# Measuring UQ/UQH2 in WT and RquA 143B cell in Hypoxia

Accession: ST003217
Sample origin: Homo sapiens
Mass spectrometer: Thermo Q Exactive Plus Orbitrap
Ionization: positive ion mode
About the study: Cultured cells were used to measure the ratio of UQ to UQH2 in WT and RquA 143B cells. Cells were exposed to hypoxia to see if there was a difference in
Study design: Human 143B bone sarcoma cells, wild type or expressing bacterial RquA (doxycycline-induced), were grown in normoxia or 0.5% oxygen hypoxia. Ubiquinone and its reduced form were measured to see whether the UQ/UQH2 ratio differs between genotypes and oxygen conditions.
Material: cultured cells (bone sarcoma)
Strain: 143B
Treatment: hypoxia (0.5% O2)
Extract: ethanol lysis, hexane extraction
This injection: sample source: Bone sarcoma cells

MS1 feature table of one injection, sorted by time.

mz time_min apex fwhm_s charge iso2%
621.537 4.90 4.6e4 3 - -
687.590 4.91 8.7e4 2 - -
630.405 4.91 5.3e4 3 - -
670.375 4.91 3.8e4 2 - -
832.588 4.91 6.7e4 1 - -
841.725 4.91 3.9e4 2 - -
686.586 4.91 1.6e5 3 - -
696.625 4.91 1.1e5 3 1 -
673.619 4.91 9.1e4 3 - -
750.538 4.92 4.5e4 7 - -
865.684 4.92 3.9e4 2 - -
616.627 4.92 1.8e5 2 - -
657.637 4.92 9.5e4 4 - -
750.631 4.92 3.9e4 2 - -
675.649 4.93 1.0e5 4 - -
727.581 4.93 6.6e4 3 - -
741.529 4.93 3.9e4 5 - -
896.881 4.93 3.6e4 7 - -
656.635 4.94 1.8e5 4 - -
601.614 4.94 6.4e4 16 - -
602.617 4.94 5.8e4 2 - -
643.662 4.94 3.8e4 9 - -
862.702 4.95 5.5e4 2 - -
834.222 4.95 4.9e4 3 1 -
740.525 4.95 3.9e4 3 - -
654.639 4.95 4.5e4 8 - -
730.555 4.95 3.6e4 2 - -
668.657 4.99 7.1e4 6 - -
701.409 4.99 5.9e4 3 - -
608.585 4.99 4.2e4 2 - -
686.448 5.00 4.3e4 2 - -
681.484 5.00 6.9e4 17 - -
698.560 5.00 6.8e4 2 1 -
602.614 5.01 5.1e4 2 - -
835.609 5.01 5.3e4 2 - -
862.626 5.02 4.6e4 2 - -
776.634 5.02 7.0e4 1 - -
659.659 5.03 4.3e4 2 - -
679.574 5.03 3.7e4 2 1 -
660.669 5.04 6.4e4 11 - -
835.662 5.04 5.0e4 1 - -
701.549 5.04 4.6e4 4 - -
702.542 5.04 3.7e4 11 - -
627.630 5.05 7.4e4 21 - -
896.872 5.05 3.6e4 2 - -
673.632 5.07 9.9e4 6 - -
616.632 5.07 1.6e5 2 1 -
609.582 5.07 9.5e4 2 - -
729.524 5.08 5.6e4 7 - -
605.611 5.08 1.3e5 2 - -
835.608 5.08 6.7e4 2 - -
740.544 5.08 5.9e4 8 - -
608.572 5.08 5.7e4 9 - -
849.675 5.08 4.6e4 1 - -
897.723 5.08 4.0e4 7 - -
831.555 5.08 3.5e4 5 - -
874.664 5.08 1.3e5 2 1 30
751.557 5.08 9.8e4 5 - -
862.628 5.08 6.8e4 5 - -
871.702 5.08 6.8e4 5 - -
725.545 5.08 5.8e4 10 - -
892.689 5.08 5.4e4 11 - -
861.675 5.08 4.6e4 4 - -
854.708 5.08 4.5e4 3 - -
840.656 5.08 3.9e4 4 - -
852.688 5.09 1.7e5 3 1 -
722.492 5.09 5.9e4 4 - -
743.567 5.09 5.0e4 6 - -
813.616 5.09 6.9e4 5 - -
613.028 5.09 4.5e4 3 - -
776.657 5.09 1.2e5 6 - -
826.666 5.09 4.3e4 4 - -
645.628 5.10 1.1e5 2 - -
612.026 5.10 8.9e4 3 2 -
818.591 5.10 8.6e4 4 1 -
606.545 5.10 5.8e4 3 - -
846.646 5.10 5.5e4 5 1 -
828.683 5.10 4.7e4 4 - -
750.642 5.10 4.5e4 5 - -
893.701 5.10 4.1e4 5 1 -
903.799 5.10 3.6e4 2 2 -
728.521 5.10 1.1e5 14 - -
800.653 5.10 1.1e5 6 - -
832.566 5.10 6.6e4 10 - -
740.554 5.10 5.3e4 2 - -
849.691 5.10 4.9e4 7 - -
603.525 5.10 4.0e4 5 - -
730.547 5.10 3.8e4 6 1 -
835.608 5.10 7.5e4 1 - -
602.612 5.13 5.6e4 1 1 -
776.634 5.13 6.3e4 1 - -
660.649 5.13 4.9e4 1 - -
818.579 5.14 5.3e4 2 - -
835.593 5.14 4.9e4 1 - -
643.661 5.14 3.6e4 7 - -
641.648 5.16 5.8e4 7 - -
680.668 5.16 3.8e4 3 - -
664.658 5.17 7.8e4 4 - -
781.554 5.17 6.5e4 1 - -
896.887 5.17 4.0e4 2 - -
666.688 5.18 1.3e5 4 1 13
722.606 5.18 3.8e4 7 1 -
665.662 5.18 3.8e4 4 - -
728.551 5.19 8.4e4 2 - -
661.668 5.19 4.5e4 7 - -
896.884 5.19 3.8e4 22 - -
727.566 5.20 1.2e5 4 - -
750.644 5.20 3.9e4 10 - -
743.555 5.21 4.1e4 8 - -
791.622 5.22 4.1e4 2 - -
776.636 5.22 8.1e4 1 - -
835.589 5.22 7.9e4 2 - -
675.638 5.22 4.0e4 5 - -
616.636 5.22 1.2e5 1 - -
813.621 5.23 4.4e4 1 - -
730.575 5.23 4.1e4 5 - -
726.596 5.23 4.7e4 4 - -
688.601 5.23 1.4e5 3 1 -
776.660 5.23 8.8e4 7 - -
818.585 5.23 6.7e4 4 - -
803.666 5.23 5.0e4 4 - -
632.414 5.23 4.8e4 2 1 -
650.416 5.23 4.2e4 5 1 -
753.564 5.24 1.0e5 7 - -
800.657 5.24 7.5e4 44 - -
817.655 5.24 6.1e4 49 - -
844.687 5.24 4.9e4 37 - -
650.873 5.24 4.2e4 2 1 -
851.677 5.24 3.6e4 8 - -
679.105 5.24 3.6e4 3 2 -
866.681 5.25 7.2e4 5 - -
695.699 5.26 4.1e4 5 - -
865.688 5.26 1.6e5 3 - -
813.620 5.26 4.8e4 2 - -
628.376 5.26 6.6e4 3 1 -
620.635 5.27 9.8e4 4 - -
621.640 5.28 4.6e4 3 - -
606.630 5.28 4.7e4 1 - -
803.668 5.29 4.2e4 12 - -
729.523 5.29 3.9e4 11 - -
643.658 5.29 3.7e4 12 - -
678.675 5.33 1.2e5 5 - -
602.615 5.34 6.0e4 3 1 -
835.592 5.34 5.6e4 3 - -
603.530 5.34 3.7e4 6 - -
704.572 5.34 9.5e4 4 - -
791.624 5.34 4.1e4 2 - -
776.637 5.34 6.9e4 1 - -
679.680 5.34 6.4e4 5 - -
819.590 5.34 3.7e4 11 - -
698.617 5.35 4.2e4 3 - -
740.534 5.35 3.6e4 1 1 -
776.661 5.35 7.1e4 4 - -
879.708 5.36 8.1e4 3 - -
776.637 5.37 7.1e4 1 - -
880.711 5.37 3.5e4 4 - -
826.545 5.37 3.4e4 1 - -
878.705 5.37 1.3e5 3 - -
835.613 5.37 5.4e4 1 - -
866.700 5.38 4.1e4 1 - -
791.647 5.38 3.7e4 10 - -
675.649 5.39 4.9e4 6 - -
835.625 5.39 4.5e4 1 - -
730.569 5.40 4.0e4 9 - -
648.651 5.40 8.5e4 5 1 -
686.644 5.41 7.9e4 5 - -
887.704 5.42 4.7e4 5 - -
867.708 5.42 4.1e4 5 - -
600.456 5.42 6.7e4 4 1 11
687.647 5.42 4.7e4 5 - -
622.653 5.43 1.1e5 3 1 -
666.673 5.43 5.2e4 7 - -
624.613 5.44 3.5e4 2 - -
776.662 5.45 6.4e4 3 - -
685.434 5.45 9.8e4 12 - -
648.634 5.45 6.4e4 12 - -
665.466 5.45 3.6e4 8 - -
813.600 5.46 4.9e4 12 - -
602.623 5.46 8.0e4 29 - -
835.595 5.46 5.6e4 8 - -
845.698 5.46 4.6e4 17 - -
729.518 5.46 3.6e4 1 - -
704.565 5.47 3.9e4 2 - -
603.530 5.48 4.0e4 16 - -
605.607 5.48 5.9e4 30 - -
818.575 5.48 6.0e4 2 - -
709.522 5.49 3.4e4 2 - -
842.671 5.50 3.6e4 6 - -
663.685 5.53 4.6e4 8 - -
621.632 5.54 3.8e4 6 - -
791.625 5.54 3.8e4 5 - -
606.617 5.55 4.2e4 14 - -
826.543 5.55 3.9e4 4 - -
704.567 5.55 3.7e4 6 - -
769.551 5.56 1.2e5 2 - -
813.604 5.56 4.6e4 4 - -
864.659 5.57 6.3e4 4 - -
646.644 5.57 6.0e4 8 - -
892.681 5.57 3.6e4 5 - -
846.627 5.57 3.5e4 4 - -
